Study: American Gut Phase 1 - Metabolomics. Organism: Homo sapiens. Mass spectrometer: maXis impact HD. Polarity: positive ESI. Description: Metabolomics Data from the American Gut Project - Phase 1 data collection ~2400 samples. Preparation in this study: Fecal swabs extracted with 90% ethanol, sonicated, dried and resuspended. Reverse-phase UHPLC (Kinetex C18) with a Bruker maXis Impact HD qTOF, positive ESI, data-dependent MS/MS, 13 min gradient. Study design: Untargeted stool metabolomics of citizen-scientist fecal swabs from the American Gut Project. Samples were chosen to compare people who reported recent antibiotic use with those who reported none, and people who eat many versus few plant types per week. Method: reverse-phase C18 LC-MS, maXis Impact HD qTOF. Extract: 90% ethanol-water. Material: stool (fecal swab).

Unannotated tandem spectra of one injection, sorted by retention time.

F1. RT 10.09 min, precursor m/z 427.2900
ms2 = [(90.9779, 1.00), (163.9122, 0.44), (198.9955, 0.56), (206.1276, 0.46), (256.9364, 0.67), (256.9816, 0.54), (342.9879, 0.48), (365.1986, 0.56), (405.0093, 0.57), (408.9806, 0.50)]

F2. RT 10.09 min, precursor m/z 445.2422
ms2 = [(109.1025, 0.05), (183.0378, 0.06), (190.9034, 0.06), (329.2036, 0.05), (353.1977, 0.06), (399.2348, 0.16), (443.2636, 0.09), (443.2969, 0.14), (443.3345, 0.10), (445.2428, 1.00)]

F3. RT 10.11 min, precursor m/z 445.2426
ms2 = [(107.9677, 0.10), (130.1669, 0.05), (177.1161, 0.05), (187.1476, 0.04), (216.9645, 0.06), (443.2348, 0.06), (443.2712, 0.07), (443.3011, 0.13), (443.3286, 0.19), (445.2419, 1.00)]

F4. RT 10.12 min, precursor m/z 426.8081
ms2 = [(90.9801, 1.00), (179.1867, 0.45), (201.0508, 0.55), (244.2755, 0.95), (258.9507, 0.64), (359.0103, 0.51), (383.1298, 0.56), (385.2181, 0.64), (424.4538, 0.82), (424.4882, 0.49)]

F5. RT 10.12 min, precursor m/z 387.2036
ms2 = [(82.9465, 0.08), (135.1236, 0.08), (273.1128, 0.06), (318.9771, 0.06), (324.6781, 0.06), (341.2007, 0.16), (383.3083, 0.07), (384.9870, 0.07), (385.2572, 0.41), (387.1998, 1.00)]

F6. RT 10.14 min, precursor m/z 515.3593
ms2 = [(199.1622, 0.07), (245.0646, 0.08), (311.1322, 0.07), (331.1727, 0.05), (457.0644, 0.07), (478.2944, 0.06), (512.3837, 0.07), (513.2482, 0.05), (513.3519, 0.06), (515.3581, 1.00)]

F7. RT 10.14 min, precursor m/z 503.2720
ms2 = [(119.0887, 0.47), (225.1476, 0.41), (237.1245, 0.35), (241.0120, 0.40), (457.2831, 0.91), (458.2807, 0.62), (500.4559, 0.72), (501.2745, 0.43), (501.3382, 1.00), (501.4730, 0.38)]

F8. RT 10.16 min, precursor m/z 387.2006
ms2 = [(157.0853, 0.04), (162.0532, 0.04), (168.0820, 0.05), (182.9787, 0.03), (237.0761, 0.04), (283.1495, 0.05), (341.1925, 0.08), (342.1906, 0.08), (385.2573, 0.39), (387.1990, 1.00)]

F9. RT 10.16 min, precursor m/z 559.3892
ms2 = [(87.0448, 0.10), (226.9492, 0.06), (316.3178, 0.06), (399.2416, 0.06), (470.3355, 0.06), (556.3847, 0.09), (556.4266, 0.10), (557.3813, 0.10), (557.5139, 0.09), (559.3827, 1.00)]

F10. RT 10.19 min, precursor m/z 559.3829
ms2 = [(87.0453, 0.34), (141.1685, 0.10), (268.0137, 0.08), (307.1855, 0.08), (498.2561, 0.08), (515.3159, 0.11), (556.2991, 0.11), (556.3843, 0.18), (556.4119, 0.17), (559.3809, 1.00)]

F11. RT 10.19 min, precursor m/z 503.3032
ms2 = [(154.0608, 0.32), (168.0798, 0.29), (190.8888, 0.33), (319.0103, 0.28), (333.1679, 0.33), (411.2788, 0.25), (437.0124, 0.35), (437.7852, 0.25), (457.2784, 1.00), (501.3401, 0.76)]

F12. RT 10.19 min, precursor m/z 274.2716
ms2 = [(96.0712, 0.08), (172.0921, 0.08), (256.2659, 0.11), (274.2745, 1.00)]

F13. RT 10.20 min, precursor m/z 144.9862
ms2 = [(110.8459, 0.03), (121.9667, 1.00), (122.9692, 0.04), (123.9656, 0.03), (131.9633, 0.19)]

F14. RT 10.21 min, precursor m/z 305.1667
ms2 = [(90.9745, 0.38), (149.9545, 0.39), (172.1106, 0.75), (177.1288, 0.39), (237.1078, 0.41), (247.0997, 0.39), (249.1503, 0.45), (264.9830, 0.64), (284.9615, 0.29), (303.1005, 1.00)]

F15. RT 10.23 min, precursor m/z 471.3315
ms2 = [(79.0581, 0.04), (255.0836, 0.03), (305.1719, 0.04), (309.8214, 0.05), (328.2229, 0.03), (469.1944, 0.06), (469.2393, 0.04), (469.3131, 0.04), (469.3410, 0.05), (471.3307, 1.00)]

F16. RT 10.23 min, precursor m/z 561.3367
ms2 = [(145.0991, 0.05), (242.2876, 0.05), (282.2795, 0.09), (327.3427, 0.05), (440.3721, 0.05), (457.2874, 0.07), (515.3162, 0.10), (516.3220, 0.09), (559.3812, 1.00), (559.5206, 0.29)]

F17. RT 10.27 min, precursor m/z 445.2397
ms2 = [(90.9759, 0.10), (165.0887, 0.06), (173.0157, 0.05), (217.8496, 0.06), (341.2001, 0.06), (399.2290, 0.10), (443.1241, 0.06), (443.2932, 0.23), (443.3257, 0.18), (445.2390, 1.00)]

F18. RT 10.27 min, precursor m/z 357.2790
ms2 = [(81.0745, 0.11), (107.0847, 0.08), (119.0874, 0.13), (123.1186, 0.11), (237.1689, 0.08), (261.1787, 0.16), (270.9659, 0.10), (355.2465, 0.30), (355.2815, 0.14), (357.2747, 1.00)]

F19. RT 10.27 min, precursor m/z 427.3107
ms2 = [(90.9753, 1.00), (101.0580, 0.29), (104.9441, 0.51), (162.9924, 0.29), (208.1289, 0.40), (317.1118, 0.35), (356.9911, 0.56), (422.8200, 0.32), (424.4872, 0.34), (425.2895, 0.87)]

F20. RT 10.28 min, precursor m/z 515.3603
ms2 = [(324.1576, 0.04), (380.2619, 0.05), (454.3434, 0.05), (469.3056, 0.05), (473.2672, 0.05), (489.8171, 0.05), (496.3417, 0.04), (513.3729, 0.10), (513.4319, 0.04), (515.3550, 1.00)]

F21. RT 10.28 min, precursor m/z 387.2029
ms2 = [(149.0948, 0.07), (194.8785, 0.11), (203.0244, 0.07), (237.1071, 0.06), (252.9707, 0.07), (343.1956, 0.07), (371.2358, 0.08), (385.2148, 0.21), (385.2545, 0.52), (387.2017, 1.00)]

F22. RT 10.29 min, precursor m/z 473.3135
ms2 = [(80.9526, 0.05), (89.0620, 0.05), (150.1328, 0.06), (265.1592, 0.04), (415.1723, 0.07), (432.0036, 0.05), (470.3135, 0.04), (471.2741, 0.09), (471.3352, 1.00), (473.3130, 0.36)]

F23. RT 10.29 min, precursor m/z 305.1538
ms2 = [(209.9044, 0.06), (222.1554, 0.07), (241.0265, 0.12), (244.1067, 0.06), (248.2474, 0.04), (303.1109, 0.10), (303.1820, 0.05), (303.3075, 0.08), (305.1583, 1.00)]

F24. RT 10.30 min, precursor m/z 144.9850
ms2 = [(121.9669, 1.00), (123.9681, 0.06), (131.9623, 0.12), (144.9817, 0.22)]

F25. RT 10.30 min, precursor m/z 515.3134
ms2 = [(261.8997, 0.62), (284.8118, 0.47), (318.7958, 0.57), (326.9628, 0.40), (376.9495, 0.49), (444.9652, 0.43), (469.9903, 0.38), (470.3524, 0.85), (489.8023, 0.38), (512.5081, 1.00)]

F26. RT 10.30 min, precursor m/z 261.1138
ms2 = [(82.9454, 0.50), (175.0622, 0.50), (175.0853, 0.68), (189.0915, 0.85), (203.0281, 1.00), (230.8665, 1.00), (231.0281, 0.62), (259.1290, 1.00)]

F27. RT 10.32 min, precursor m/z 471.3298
ms2 = [(134.9961, 0.05), (203.0280, 0.06), (218.9079, 0.06), (234.8028, 0.07), (286.9994, 0.08), (301.0064, 0.06), (468.5302, 0.07), (469.3271, 0.10), (469.5453, 0.13), (471.3355, 1.00)]

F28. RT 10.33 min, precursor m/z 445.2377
ms2 = [(216.9295, 0.04), (251.1961, 0.03), (259.0399, 0.03), (319.1654, 0.04), (354.7123, 0.03), (399.2368, 0.07), (400.2377, 0.03), (442.3214, 0.03), (443.2970, 0.14), (445.2431, 1.00)]

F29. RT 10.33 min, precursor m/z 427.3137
ms2 = [(90.9763, 0.64), (161.0572, 0.56), (249.1871, 0.51), (290.9445, 0.64), (320.8843, 0.72), (323.1797, 0.46), (365.1992, 1.00), (371.1492, 0.69), (386.9867, 0.97), (424.4799, 0.49)]

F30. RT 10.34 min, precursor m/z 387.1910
ms2 = [(106.9666, 0.11), (107.9669, 0.10), (216.8940, 0.11), (216.9234, 0.08), (283.1521, 0.11), (302.9832, 0.17), (341.1933, 0.65), (370.0627, 0.10), (385.1639, 0.08), (385.2576, 1.00)]

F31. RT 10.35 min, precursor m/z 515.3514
ms2 = [(101.0739, 0.04), (180.9007, 0.06), (195.0049, 0.04), (430.9947, 0.04), (475.0003, 0.04), (512.4794, 0.09), (512.8071, 0.04), (513.3575, 0.07), (513.5146, 0.04), (515.3560, 1.00)]

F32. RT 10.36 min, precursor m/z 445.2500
ms2 = [(118.9586, 0.32), (133.0848, 0.24), (183.0649, 0.31), (262.0592, 0.34), (279.1358, 0.39), (353.1877, 0.35), (399.2265, 1.00), (419.9633, 0.28), (427.2947, 0.31), (443.2945, 0.97)]

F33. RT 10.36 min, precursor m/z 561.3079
ms2 = [(140.9752, 0.08), (282.2811, 0.14), (310.3109, 0.12), (411.2823, 0.08), (515.3292, 0.12), (558.3698, 0.08), (558.4742, 0.09), (559.3098, 0.11), (559.3785, 1.00), (559.5161, 0.66)]

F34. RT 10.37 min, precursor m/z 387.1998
ms2 = [(80.9523, 0.08), (96.0703, 0.05), (206.1917, 0.04), (212.9525, 0.05), (318.9896, 0.06), (341.1888, 0.23), (342.2019, 0.06), (344.9801, 0.06), (385.2572, 0.33), (387.2011, 1.00)]

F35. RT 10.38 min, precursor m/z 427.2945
ms2 = [(145.1325, 0.06), (165.0915, 0.06), (172.0842, 0.08), (190.9007, 0.06), (292.9598, 0.07), (320.2402, 0.09), (326.2466, 0.05), (425.3527, 0.08), (425.5017, 0.05), (427.3009, 1.00)]

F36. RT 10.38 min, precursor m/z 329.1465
ms2 = [(90.9764, 1.00), (158.9652, 0.53), (217.8840, 0.29), (229.0005, 0.20), (245.8815, 0.26), (261.9118, 0.22), (283.1654, 0.38), (283.9098, 0.27), (286.9817, 0.23), (327.2591, 0.31)]

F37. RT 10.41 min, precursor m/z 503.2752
ms2 = [(77.0629, 0.41), (184.8951, 0.82), (262.1719, 0.42), (384.3481, 0.41), (441.2104, 0.44), (457.2733, 1.00), (458.2768, 0.53), (485.4005, 0.45), (501.3147, 0.83), (501.3676, 0.95)]

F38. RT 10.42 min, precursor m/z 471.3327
ms2 = [(90.9778, 0.06), (229.2259, 0.10), (323.1583, 0.07), (343.0691, 0.06), (386.9874, 0.07), (468.5428, 0.11), (469.2209, 0.08), (469.3109, 0.09), (469.3416, 0.10), (471.3329, 1.00)]

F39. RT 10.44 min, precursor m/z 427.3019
ms2 = [(90.9774, 0.13), (163.1138, 0.06), (222.9766, 0.06), (226.9523, 0.07), (239.1588, 0.06), (298.1482, 0.07), (383.3268, 0.06), (404.8359, 0.06), (425.2887, 0.06), (427.3032, 1.00)]

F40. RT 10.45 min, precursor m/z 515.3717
ms2 = [(133.0849, 0.36), (222.9663, 0.33), (231.0205, 0.33), (309.1366, 0.30), (344.9879, 0.36), (409.4794, 0.39), (447.3016, 0.33), (469.3231, 1.00), (477.0065, 0.30), (512.4749, 0.30)]

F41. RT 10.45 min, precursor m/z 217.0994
ms2 = [(80.9477, 1.00), (90.9765, 0.54), (133.9291, 0.22), (157.0348, 0.23), (169.9457, 0.17)]

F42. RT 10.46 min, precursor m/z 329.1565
ms2 = [(117.9604, 0.14), (123.0798, 0.06), (132.9926, 0.08), (133.1058, 0.06), (158.9636, 0.10), (243.0550, 0.05), (260.0223, 0.05), (283.1524, 0.15), (327.1771, 0.06), (329.1581, 1.00)]

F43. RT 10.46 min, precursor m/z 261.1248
ms2 = [(90.9794, 1.00), (213.9709, 0.68), (251.9035, 0.39)]

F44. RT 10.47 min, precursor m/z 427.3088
ms2 = [(90.9737, 1.00), (92.9852, 0.72), (165.0831, 0.67), (190.9670, 0.52), (226.9556, 0.59), (320.1254, 0.54), (361.1593, 0.65), (401.0206, 0.59), (425.2145, 0.61), (425.2908, 0.63)]

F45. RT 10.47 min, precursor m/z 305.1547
ms2 = [(80.9487, 0.07), (90.9767, 0.06), (113.0572, 0.04), (170.9646, 0.05), (221.0797, 0.05), (303.1590, 0.12), (303.1930, 0.04), (305.1590, 1.00)]

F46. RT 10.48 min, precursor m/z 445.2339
ms2 = [(177.1112, 0.05), (242.9233, 0.05), (243.9447, 0.03), (262.1476, 0.04), (277.0569, 0.04), (399.2366, 0.07), (401.2466, 0.04), (443.2935, 0.09), (443.3327, 0.17), (445.2391, 1.00)]

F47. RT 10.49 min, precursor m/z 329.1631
ms2 = [(90.9781, 1.00), (91.9823, 0.90), (162.9958, 0.55), (242.8845, 0.55), (276.0921, 0.59), (284.1589, 0.55), (286.9794, 0.61), (310.3204, 0.71), (327.2306, 0.53), (327.2696, 0.63)]

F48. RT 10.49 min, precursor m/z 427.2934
ms2 = [(90.9789, 1.00), (108.8931, 0.27), (175.9567, 0.28), (190.8969, 0.33), (228.2064, 0.21), (297.1174, 0.26), (342.1097, 0.41), (344.8288, 0.23), (360.9619, 0.21), (425.2865, 0.22)]

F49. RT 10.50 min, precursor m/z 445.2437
ms2 = [(189.1323, 0.05), (287.1017, 0.06), (326.0485, 0.05), (341.2148, 0.07), (397.1501, 0.06), (399.2162, 0.08), (399.2659, 0.06), (443.2956, 0.21), (443.3339, 0.17), (445.2445, 1.00)]
